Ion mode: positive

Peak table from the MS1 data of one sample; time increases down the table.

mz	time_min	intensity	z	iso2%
145.003	0.31	7.3e3	-	-
216.947	0.31	6.9e3	-	-
168.562	0.31	6.6e3	-	-
341.100	0.31	6.5e3	-	-
256.951	0.31	5.1e3	-	-
73.529	0.31	5.1e3	-	-
159.557	0.31	5.0e3	-	-
188.054	0.31	4.8e3	-	-
109.073	0.31	3.0e4	-	-
126.100	0.31	2.3e4	-	-
239.966	0.31	1.6e4	-	-
204.131	0.31	8.0e3	-	-
84.078	0.32	2.9e4	-	-
299.039	0.32	1.0e4	-	-
404.993	0.32	3.1e4	-	-
304.894	0.32	3.0e4	-	-
459.100	0.32	1.5e4	-	-
389.015	0.32	1.5e4	-	-
169.093	0.32	1.3e4	-	-
436.943	0.32	1.2e4	-	-
327.048	0.32	9.9e3	-	-
521.067	0.32	8.9e3	-	-
440.868	0.32	8.0e3	-	-
298.188	0.32	5.0e3	-	-
139.911	0.32	4.4e3	-	-
336.842	0.33	3.5e4	-	-
578.937	0.33	3.5e4	-	-
594.912	0.33	3.3e4	-	-
510.950	0.33	2.7e4	-	-
188.173	0.33	2.1e4	-	-
291.011	0.33	2.0e4	-	-
562.961	0.33	2.0e4	-	-
494.976	0.33	1.6e4	-	-
189.157	0.33	1.3e4	-	-
200.039	0.33	1.2e4	-	-
456.843	0.33	1.1e4	-	-
446.890	0.33	8.4e3	-	-
646.925	0.33	7.9e3	-	-
662.897	0.33	7.4e3	-	-
178.055	0.33	7.2e3	-	-
338.841	0.33	6.8e3	-	-
546.990	0.33	6.0e3	-	-
528.923	0.33	4.6e3	-	-
462.861	0.33	3.7e4	-	-
342.860	0.33	3.4e4	-	-
358.832	0.33	3.3e4	-	-
442.794	0.33	3.2e4	-	-
496.809	0.33	3.2e4	-	-
630.785	0.33	3.0e4	-	-
546.822	0.33	2.9e4	-	-
646.757	0.33	2.8e4	-	-
578.772	0.33	2.7e4	-	-
428.821	0.33	2.3e4	-	-
292.843	0.33	2.1e4	-	-
387.005	0.33	2.1e4	-	-
526.758	0.33	2.1e4	-	-
512.781	0.33	2.1e4	-	-
480.834	0.33	2.0e4	-	-
714.748	0.33	1.9e4	-	-
219.080	0.33	1.9e4	-	-
412.846	0.33	1.8e4	-	-
614.811	0.33	1.7e4	-	-
662.734	0.33	1.6e4	-	-
730.720	0.33	1.5e4	-	-
326.886	0.33	1.3e4	-	-
367.959	0.33	1.3e4	-	-
378.900	0.33	1.1e4	-	-
530.849	0.33	1.0e4	-	-
390.946	0.33	9.1e3	-	-
371.029	0.33	9.0e3	-	-
233.984	0.33	9.0e3	-	-
171.147	0.33	9.0e3	-	-
528.754	0.33	7.9e3	-	-
538.957	0.33	7.8e3	-	-
106.946	0.33	7.6e3	-	-
383.935	0.33	7.0e3	-	-
587.902	0.33	6.5e3	-	-
226.948	0.33	5.4e3	-	-
253.027	0.34	2.2e4	-	-
213.073	0.34	2.1e4	-	-
196.874	0.34	8.3e3	-	-
197.098	0.34	7.7e3	-	-
179.087	0.34	5.5e3	-	-
291.975	0.34	3.3e4	-	-
212.849	0.34	2.7e4	-	-
275.997	0.34	1.4e4	-	-
203.927	0.34	1.1e4	-	-
217.937	0.34	8.7e3	-	-
180.900	0.34	7.1e3	-	-
210.968	0.34	6.9e3	-	-
158.089	0.35	3.7e4	-	-
236.989	0.35	3.5e4	-	-
221.017	0.35	2.5e4	-	-
459.036	0.35	1.5e4	-	-
364.902	0.35	1.5e4	-	-
162.953	0.35	1.3e4	-	-
537.195	0.35	1.0e4	-	-
157.105	0.35	6.0e3	-	-
347.082	0.35	3.8e4	-	-
441.177	0.35	3.5e4	-	-
254.017	0.35	2.6e4	-	-
348.930	0.35	2.3e4	-	-
137.068	0.35	2.1e4	-	-
238.042	0.35	1.8e4	-	-
185.958	0.35	1.7e4	-	-
367.139	0.35	1.7e4	-	-
369.025	0.35	1.7e4	-	-
332.955	0.35	1.6e4	-	-
515.212	0.35	1.6e4	-	-
169.983	0.35	1.5e4	-	-
443.062	0.35	1.5e4	-	-
399.146	0.35	1.3e4	-	-
479.247	0.35	1.2e4	-	-
495.928	0.35	1.1e4	-	-
331.109	0.35	9.9e3	-	-
246.180	0.35	9.5e3	-	-
353.052	0.35	8.8e3	-	-
374.096	0.35	7.7e3	-	-
195.000	0.35	7.4e3	-	-
431.234	0.35	6.6e3	-	-
170.091	0.35	5.8e3	-	-
151.046	0.35	5.0e3	-	-
304.997	0.35	4.8e3	-	-
326.975	0.35	4.7e3	-	-
291.129	0.36	3.2e4	-	-
511.098	0.36	2.4e4	1	-
124.996	0.36	1.9e4	-	-
345.125	0.36	1.1e4	-	-
320.973	0.36	9.3e3	-	-
467.971	0.36	6.7e3	-	-
416.022	0.36	6.1e3	-	-
323.142	0.36	5.3e3	-	-
375.206	0.36	4.4e3	-	-
84.042	0.36	2.9e4	-	-
283.017	0.36	2.7e4	-	-
298.992	0.36	2.0e4	-	-
126.020	0.36	1.9e4	-	-
253.004	0.36	1.3e4	-	-
159.073	0.36	1.2e4	-	-
102.052	0.36	9.5e3	-	-
394.033	0.36	6.7e3	-	-
268.982	0.36	6.5e3	-	-
336.946	0.36	6.2e3	-	-
549.052	0.36	6.1e3	-	-
340.018	0.36	4.7e3	-	-
334.034	0.37	1.0e4	-	-
613.258	0.37	9.4e3	1	-
651.212	0.37	8.0e3	1	-
112.997	0.37	4.8e3	-	-
290.961	0.37	4.4e3	-	-
635.241	0.37	4.3e3	-	-
114.063	0.37	2.6e4	-	-
543.135	0.37	2.4e4	1	11
171.147	0.37	1.6e4	-	-
129.063	0.37	1.1e4	-	-
170.031	0.37	8.8e3	-	-
264.118	0.37	8.0e3	-	-
132.342	0.38	2.6e4	-	-
332.095	0.38	1.3e4	-	-
568.182	0.38	6.8e3	-	-
584.159	0.38	6.3e3	-	-
465.047	0.38	5.2e3	-	-
138.052	0.38	5.1e3	-	-
134.116	0.38	3.2e4	-	-
427.094	0.38	1.4e4	-	-
274.090	0.38	1.2e4	-	-
276.116	0.38	9.8e3	-	-
705.186	0.38	7.6e3	-	-
332.987	0.38	6.6e3	-	-
317.191	0.38	5.8e3	-	-
329.192	0.38	5.8e3	1	-
488.256	0.38	5.6e3	-	-
228.978	0.38	5.0e3	-	-
429.095	0.38	4.4e3	-	-
370.046	0.38	4.3e3	-	-
186.105	0.39	3.4e4	1	-
362.013	0.39	1.4e4	-	-
361.186	0.39	1.3e4	-	-
517.264	0.39	1.2e4	1	-
684.295	0.39	1.1e4	1	-
360.222	0.39	1.0e4	-	-
447.163	0.39	1.0e4	1	-
247.199	0.39	9.2e3	-	-
715.275	0.39	8.8e3	-	-
268.050	0.39	6.8e3	-	-
343.205	0.39	6.6e3	-	-
722.253	0.39	6.6e3	1	-
330.057	0.39	6.1e3	-	-
851.266	0.39	5.9e3	1	-
867.239	0.39	5.8e3	-	-
314.079	0.39	5.7e3	-	-
345.214	0.39	5.7e3	-	-
234.905	0.39	4.9e3	-	-
402.239	0.39	4.3e3	-	-
331.208	0.39	4.3e3	-	-
112.048	0.40	2.6e4	-	-
188.125	0.40	2.1e4	-	-
277.100	0.40	2.1e4	-	-
176.036	0.40	2.0e4	-	-
263.015	0.40	1.4e4	-	-
